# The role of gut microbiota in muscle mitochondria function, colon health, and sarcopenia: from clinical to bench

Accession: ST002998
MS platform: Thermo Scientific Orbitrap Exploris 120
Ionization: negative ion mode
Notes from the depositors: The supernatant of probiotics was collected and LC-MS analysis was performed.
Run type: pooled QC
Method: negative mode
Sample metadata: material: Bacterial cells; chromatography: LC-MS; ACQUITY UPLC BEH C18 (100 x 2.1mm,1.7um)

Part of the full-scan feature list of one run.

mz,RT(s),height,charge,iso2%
758.3,273,3.4e5,-,-
432.7,273,2.7e5,-,-
309.6,273,2.3e5,-,-
973.3,273,1.7e5,-,-
667.1,273,1.5e5,-,-
506.1,273,1.3e5,-,-
450.1,273,1.3e5,-,-
478.6,273,1.3e5,-,-
630.6,273,1.2e5,-,-
478.7,274,4.7e5,-,-
542.7,274,3.3e5,-,-
75.0,274,3.2e5,-,-
529.7,274,2.8e5,-,-
693.3,274,2.5e5,-,-
543.1,274,1.7e5,-,-
516.6,274,1.6e5,-,-
968.4,274,1.4e5,-,-
550.2,274,1.9e6,1,-
550.7,274,1.0e6,-,-
295.0,274,5.8e5,-,-
709.2,274,4.5e5,-,-
172.0,274,2.8e5,-,-
474.2,274,2.8e5,-,-
410.9,274,2.2e5,-,-
269.2,274,1.6e5,-,-
829.4,274,1.5e5,-,-
599.1,274,1.5e5,-,-
320.1,274,1.2e5,-,-
142.1,274,1.2e5,-,-
629.3,274,1.1e5,-,-
818.4,274,7.8e4,-,-
568.2,274,7.5e4,-,-
214.0,275,2.1e6,1,-
233.0,275,2.0e6,1,-
203.5,275,1.3e6,-,-
217.0,275,1.3e6,-,-
222.0,275,1.0e6,-,-
200.0,275,8.7e5,-,-
313.0,275,7.8e5,-,-
371.1,275,4.9e5,-,-
